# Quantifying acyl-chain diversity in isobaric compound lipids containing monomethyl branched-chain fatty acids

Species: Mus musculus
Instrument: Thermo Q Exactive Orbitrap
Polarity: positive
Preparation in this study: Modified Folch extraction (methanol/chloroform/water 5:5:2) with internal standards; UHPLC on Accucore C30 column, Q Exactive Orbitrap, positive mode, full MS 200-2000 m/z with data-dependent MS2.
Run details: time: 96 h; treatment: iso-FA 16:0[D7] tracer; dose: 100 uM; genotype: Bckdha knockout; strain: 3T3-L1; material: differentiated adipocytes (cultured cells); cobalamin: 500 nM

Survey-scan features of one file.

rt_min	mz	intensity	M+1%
2.74	828.578	3.3e6	92
2.74	762.866	3.2e6	-
2.74	653.461	3.1e6	57
2.74	563.068	3.0e6	84
2.74	413.266	2.8e6	37
2.74	577.743	2.8e6	115
2.74	543.721	2.3e6	65
2.74	733.181	2.3e6	-
2.74	959.666	2.3e6	94
2.74	580.415	1.9e6	-
2.74	551.394	1.8e6	-
2.74	781.879	1.8e6	101
2.74	767.204	1.6e6	125
2.74	1010.701	1.5e6	140
2.74	576.658	1.2e6	-
2.74	226.180	1.2e6	-
2.74	602.930	1.1e6	-
2.74	1062.236	1.1e6	-
2.75	784.551	3.7e6	86
2.75	597.091	3.4e6	90
2.75	886.619	3.2e6	107
2.75	582.415	2.9e6	88
2.75	937.653	2.8e6	90
2.75	734.019	2.7e6	-
2.75	752.528	1.7e6	131
2.75	988.687	1.5e6	112
2.75	529.045	1.4e6	139
2.75	1039.721	1.1e6	125
2.75	786.551	1.0e6	112
2.75	413.211	1.0e6	-
2.76	893.627	3.7e6	71
2.76	864.606	3.6e6	80
2.76	669.808	3.2e6	86
2.76	684.483	3.1e6	116
2.76	915.640	3.1e6	107
2.76	682.483	2.8e6	92
2.76	966.675	2.5e6	79
2.76	703.831	2.5e6	97
2.76	718.840	2.4e6	-
2.76	660.972	2.3e6	-
2.76	944.661	2.2e6	83
2.76	995.695	1.4e6	97
2.76	1018.210	1.4e6	-
2.76	631.952	1.2e6	104
2.76	772.211	9.4e5	-
2.76	281.195	7.1e5	-
2.76	356.264	5.6e5	-
2.78	820.580	3.5e6	84
2.78	601.763	2.8e6	104
2.78	621.110	2.4e6	111
2.78	567.740	2.3e6	98
2.78	922.648	2.1e6	84
2.78	689.155	2.1e6	-
2.78	548.393	1.8e6	97
2.78	973.682	1.4e6	104
2.78	737.854	1.2e6	136
2.78	530.389	1.1e6	-
2.78	367.268	1.1e6	-
2.78	757.200	1.0e6	78
2.78	428.321	9.9e5	-
2.78	1046.728	7.3e5	160
2.78	381.311	6.4e5	-
2.78	430.301	5.6e5	-
2.79	667.478	3.4e6	63
2.79	638.457	2.7e6	74
2.79	635.785	2.6e6	111
2.79	871.614	2.6e6	87
2.79	329.193	2.6e6	-
2.79	587.087	2.5e6	157
2.79	640.457	2.3e6	101
2.79	609.435	2.1e6	60
2.79	655.133	2.0e6	118
2.79	553.065	2.0e6	84
2.79	900.635	1.7e6	105
2.79	533.718	1.5e6	107
2.79	406.352	1.4e6	-
2.79	723.178	1.4e6	145
2.79	674.814	1.3e6	-
2.79	708.503	1.3e6	107
2.79	391.229	1.1e6	-
2.79	519.042	1.1e6	100
2.79	587.925	1.1e6	80
2.79	952.171	1.1e6	96
2.79	742.525	1.1e6	92
2.79	1002.703	9.1e5	66
2.79	514.375	8.9e5	94
2.79	507.369	8.1e5	-
2.79	485.355	8.0e5	-
2.79	1025.218	7.7e5	-
2.79	299.182	6.4e5	-
2.79	447.292	6.2e5	-
2.79	271.151	5.0e5	-
2.81	798.567	3.0e6	82
2.81	849.601	2.6e6	86
2.81	362.326	2.4e6	-
2.81	606.435	2.2e6	71
2.81	419.261	1.5e6	-
2.81	616.947	1.4e6	-
2.81	625.782	1.3e6	120
2.81	538.390	1.3e6	76
2.81	384.295	1.2e6	-
2.81	432.238	1.1e6	-
2.81	693.828	1.0e6	114
2.81	250.177	1.0e6	-
2.81	207.099	1.0e6	-
2.81	558.905	9.7e5	-
2.81	536.390	9.5e5	-
2.81	301.075	6.4e5	-
2.81	326.253	6.1e5	-
2.81	981.192	5.9e5	-
2.81	325.221	5.8e5	-
2.81	239.148	4.3e5	-
2.82	747.533	3.4e6	89
2.82	696.499	3.0e6	75
2.82	572.415	1.9e6	88
2.82	659.804	1.5e6	98
2.82	425.310	1.2e6	-
2.82	309.227	8.1e5	-
2.82	374.223	6.7e5	-
2.82	319.303	4.7e5	-
2.82	267.180	4.5e5	-
2.84	645.465	3.1e6	52
2.84	827.589	1.9e6	83
2.84	878.622	1.5e6	100
2.84	591.759	1.4e6	92
2.84	565.411	1.2e6	68
2.84	645.129	9.7e5	-
2.84	486.363	9.5e5	-
2.84	523.714	8.6e5	88
2.84	679.487	7.6e5	-
2.85	776.554	2.6e6	88
2.85	674.481	2.4e6	79
2.85	387.180	1.2e6	-
2.85	557.737	1.1e6	102
2.85	352.182	6.0e5	-
2.85	958.677	5.2e5	96
2.85	936.666	4.7e5	114
2.85	514.878	4.0e5	-
2.87	318.300	2.6e6	-
2.87	387.234	1.8e6	-
2.87	805.575	1.5e6	115
2.87	577.084	9.3e5	113
2.87	611.107	9.0e5	116
2.87	907.643	8.6e5	94
2.87	929.656	8.1e5	116
2.87	562.743	7.0e5	-
2.87	713.174	5.4e5	131
2.87	504.367	5.2e5	-
2.87	433.276	5.1e5	-
2.87	529.883	3.6e5	-
2.88	725.521	2.6e6	94
2.88	754.541	2.3e6	71
2.88	623.453	1.8e6	76
2.88	293.108	1.8e6	-
2.88	543.397	1.7e6	37
2.88	594.432	1.6e6	70
2.88	856.609	1.1e6	108
2.88	343.208	1.1e6	-
2.88	483.352	9.7e5	-
2.88	733.553	7.8e5	-
2.88	885.631	7.7e5	75
2.88	596.432	6.8e5	95
2.88	357.224	6.5e5	-
2.88	521.384	6.5e5	-
2.88	630.789	6.3e5	-
2.88	418.243	5.7e5	-
2.88	664.477	5.7e5	93
2.88	698.500	5.1e5	81
2.88	446.275	4.3e5	-
2.88	394.229	4.0e5	-
2.88	463.342	3.7e5	-
2.88	484.349	3.7e5	-
2.88	987.699	3.6e5	-
2.88	528.721	3.3e5	-
2.89	373.219	3.5e6	-
2.89	501.382	2.8e6	17
2.89	703.507	2.4e6	72
2.89	783.563	1.3e6	88
2.89	834.596	1.2e6	81
2.89	253.140	1.1e6	-
2.89	398.311	8.7e5	-
2.89	297.166	8.2e5	-
2.89	543.062	7.5e5	-
2.89	572.921	6.6e5	-
2.89	323.242	5.2e5	-
2.89	470.332	4.7e5	-
2.89	259.124	4.0e5	-
2.91	652.473	1.6e6	84
2.91	228.196	1.6e6	-
2.91	544.405	8.1e5	-
2.91	405.245	7.7e5	-
2.91	401.250	4.0e5	-
2.91	616.113	4.0e5	-
2.91	687.390	3.2e5	-
2.92	436.342	3.2e6	-
2.92	681.494	1.5e6	75
2.92	601.439	1.4e6	69
2.92	732.523	1.0e6	114
2.92	813.085	6.5e5	-
2.92	340.269	5.9e5	-
